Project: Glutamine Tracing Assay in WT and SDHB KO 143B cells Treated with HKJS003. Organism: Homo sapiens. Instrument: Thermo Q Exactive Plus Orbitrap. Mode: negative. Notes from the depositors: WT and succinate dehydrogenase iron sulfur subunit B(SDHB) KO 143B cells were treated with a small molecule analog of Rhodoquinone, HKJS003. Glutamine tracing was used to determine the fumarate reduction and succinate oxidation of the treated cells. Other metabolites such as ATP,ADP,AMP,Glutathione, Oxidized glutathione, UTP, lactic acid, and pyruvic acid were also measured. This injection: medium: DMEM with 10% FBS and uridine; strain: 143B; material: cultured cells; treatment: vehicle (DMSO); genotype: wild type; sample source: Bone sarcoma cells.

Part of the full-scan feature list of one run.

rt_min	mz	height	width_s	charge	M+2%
4.91	408.142	2.0e6	12	1	5
4.91	279.039	1.1e6	14	1	34
4.91	147.044	7.0e5	14	-	-
4.91	243.062	8.4e6	15	1	2
4.93	109.040	2.5e6	6	-	-
4.93	136.051	8.3e5	19	-	-
4.96	134.046	5.5e5	10	-	-
4.98	89.023	3.5e6	4	-	-
5.03	135.970	1.0e6	33	-	-
5.05	116.927	5.4e5	34	-	-
5.08	121.051	9.2e5	17	-	-
5.08	105.045	9.0e5	9	-	-
5.10	106.040	1.9e7	13	1	1
5.10	109.040	3.5e6	10	-	-
5.10	148.051	1.4e6	16	1	-
5.10	92.024	1.2e6	12	1	-
5.10	143.107	9.2e5	6	-	-
5.10	123.055	9.0e5	35	1	-
5.10	82.040	8.2e5	32	-	-
5.10	116.024	4.5e5	30	-	-
5.10	86.023	4.4e5	74	-	-
5.12	89.023	7.4e7	9	-	-
5.12	136.051	1.2e6	13	-	-
5.12	183.067	5.0e5	10	-	-
5.15	166.054	1.1e6	52	1	-
5.17	83.024	4.1e6	14	1	-
5.17	114.019	5.9e5	32	-	-
5.20	94.979	3.0e6	116	-	-
5.20	89.050	4.6e5	9	-	-
5.24	89.023	1.8e8	10	1	1
5.24	187.041	3.5e7	6	1	1
5.24	186.045	9.0e6	6	1	26
5.24	221.012	1.7e6	3	-	-
5.27	132.056	5.1e6	24	-	-
5.27	145.051	4.9e6	16	-	-
5.27	109.040	4.5e6	4	-	-
5.27	118.040	2.2e6	17	1	-
5.27	120.056	1.8e6	22	-	-
5.27	124.051	1.1e6	32	-	-
5.27	110.035	7.9e5	32	-	-
